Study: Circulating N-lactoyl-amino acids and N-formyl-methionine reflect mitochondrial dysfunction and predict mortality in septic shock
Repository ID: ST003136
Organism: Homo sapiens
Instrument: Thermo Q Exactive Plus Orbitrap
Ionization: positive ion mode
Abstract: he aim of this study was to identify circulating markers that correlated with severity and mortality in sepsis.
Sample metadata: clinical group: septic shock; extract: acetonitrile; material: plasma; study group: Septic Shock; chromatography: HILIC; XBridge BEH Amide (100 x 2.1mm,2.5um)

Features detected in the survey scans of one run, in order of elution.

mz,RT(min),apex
498.269,1.64,1.7e5
81.064,1.64,1.7e5
601.065,1.64,1.5e5
840.621,1.64,1.5e5
76.805,1.64,1.4e5
85.028,1.64,1.2e5
797.654,1.64,1.2e5
725.557,1.64,1.1e5
149.096,1.64,9.9e4
210.112,1.64,7.0e4
649.988,1.66,5.2e5
517.330,1.66,2.0e5
300.134,1.66,1.8e5
201.159,1.66,1.5e5
630.416,1.66,1.3e5
616.076,1.66,1.2e5
157.083,1.66,7.6e4
365.232,1.68,8.5e5
358.295,1.68,7.7e5
192.105,1.68,7.0e5
568.339,1.68,5.9e5
285.123,1.68,4.5e5
141.102,1.68,2.8e5
392.278,1.68,1.8e5
125.071,1.68,1.7e5
480.344,1.68,1.5e5
570.355,1.68,1.2e5
124.043,1.68,1.2e5
136.076,1.68,1.1e5
268.100,1.68,1.1e5
373.273,1.68,1.0e5
301.118,1.68,8.6e4
128.107,1.70,4.8e5
546.355,1.70,4.2e5
356.279,1.70,4.1e5
364.130,1.70,3.9e5
164.070,1.70,1.4e5
166.053,1.70,1.0e5
526.292,1.72,6.6e5
508.376,1.72,4.3e5
510.355,1.72,3.8e5
302.214,1.72,3.5e5
542.323,1.72,2.3e5
404.172,1.72,2.1e5
442.352,1.72,1.9e5
554.392,1.72,1.6e5
366.263,1.72,1.5e5
104.107,1.72,1.1e5
534.294,1.72,1.1e5
169.072,1.72,7.1e4
482.324,1.74,4.8e5
518.321,1.74,4.2e5
494.323,1.74,4.2e5
502.292,1.74,4.2e5
139.086,1.74,1.3e5
166.050,1.74,1.1e5
872.769,1.74,1.0e5
168.102,1.74,7.1e4
320.104,1.74,6.6e4
480.308,1.76,2.8e5
482.360,1.76,2.0e5
733.323,1.76,1.9e5
144.982,1.76,6.6e4
804.551,1.76,6.2e4
900.799,1.76,6.1e4
462.267,1.76,5.5e4
201.044,1.78,6.0e5
132.102,1.78,5.1e5
454.292,1.78,2.9e5
112.076,1.78,2.5e5
478.292,1.78,2.2e5
330.263,1.78,2.2e5
340.248,1.78,2.1e5
874.784,1.78,1.8e5
195.113,1.80,7.2e5
158.117,1.80,2.4e5
468.308,1.80,1.1e5
414.320,1.80,9.7e4
203.054,1.80,5.6e4
185.044,1.80,5.5e4
139.002,1.80,4.6e4
424.341,1.82,3.8e5
249.097,1.82,3.0e5
218.092,1.82,2.5e5
111.055,1.82,1.9e5
182.069,1.82,1.3e5
145.076,1.82,1.2e5
271.079,1.82,1.2e5
430.243,1.82,8.7e4
175.034,1.82,7.4e4
674.531,1.82,6.8e4
124.050,1.82,6.8e4
257.070,1.82,5.8e4
726.559,1.82,5.8e4
904.589,1.82,5.6e4
898.783,1.82,5.6e4
590.304,1.82,5.2e4
151.086,1.82,4.9e4
287.139,1.82,4.7e4
715.574,1.82,4.7e4
428.374,1.82,4.7e4
179.118,1.84,3.6e5
398.326,1.84,2.2e5
122.096,1.84,1.6e5
146.060,1.84,1.1e5
396.310,1.84,6.9e4
723.540,1.84,6.1e4
677.549,1.84,5.7e4
203.091,1.84,4.7e4
245.083,1.86,3.9e5
296.121,1.86,2.2e5
766.983,1.86,6.0e4
101.073,1.86,6.0e4
482.293,1.86,5.9e4
412.305,1.86,5.4e4
713.247,1.86,5.0e4
349.139,1.86,5.0e4
85.040,1.86,4.7e4
86.060,1.88,5.2e5
370.295,1.88,4.1e5
116.071,1.88,3.6e5
185.103,1.88,2.8e5
169.097,1.88,2.5e5
339.201,1.88,1.9e5
372.310,1.88,1.9e5
338.052,1.88,1.7e5
192.159,1.88,1.6e5
70.029,1.88,1.5e5
187.144,1.88,1.3e5
149.071,1.88,1.1e5
115.050,1.88,1.1e5
333.074,1.88,9.8e4
157.049,1.88,9.6e4
397.159,1.88,8.5e4
188.092,1.88,6.1e4
205.086,1.88,5.7e4
375.177,1.88,5.3e4
132.068,1.88,5.3e4
524.092,1.88,5.3e4
833.649,1.88,4.9e4
185.081,1.88,4.7e4
346.156,1.88,4.5e4
246.068,1.90,8.6e5
303.123,1.90,3.7e5
198.033,1.90,3.1e5
361.183,1.90,2.5e5
368.279,1.90,2.5e5
358.294,1.90,2.0e5
129.138,1.90,1.8e5
283.026,1.90,1.7e5
172.097,1.90,1.6e5
392.073,1.90,1.4e5
125.004,1.90,1.3e5
362.114,1.90,1.2e5
157.133,1.90,1.0e5
303.100,1.90,8.9e4
161.071,1.90,6.1e4
222.098,1.90,5.6e4
605.236,1.90,5.4e4
500.304,1.90,4.8e4
209.138,1.90,4.7e4
170.038,1.90,4.6e4
227.059,1.92,4.7e5
511.115,1.92,3.8e5
119.090,1.92,1.5e5
876.798,1.92,1.2e5
725.556,1.92,1.1e5
235.080,1.92,1.0e5
133.101,1.92,9.5e4
141.066,1.92,9.0e4
199.144,1.92,7.0e4
167.038,1.92,6.5e4
155.106,1.92,6.1e4
237.069,1.92,5.7e4
82.053,1.92,5.5e4
157.097,1.92,5.2e4
196.097,1.92,4.7e4
188.128,1.94,5.4e4
178.089,1.96,3.1e5
154.086,1.96,1.8e5
132.044,1.96,1.7e5
283.122,1.96,7.3e4
207.048,1.96,6.0e4
168.065,1.96,5.5e4
261.149,1.96,5.0e4
225.069,1.98,6.6e5
195.123,1.98,3.8e5
223.053,1.98,3.3e5
158.060,1.98,2.1e5
344.227,1.98,1.9e5
300.201,1.98,1.4e5
157.076,1.98,1.0e5
421.204,1.98,8.8e4
161.018,1.98,6.7e4
227.175,1.98,5.5e4
148.097,1.98,5.4e4
283.047,1.98,5.1e4
239.149,2.00,2.6e5
142.086,2.00,1.8e5
185.118,2.00,1.7e5
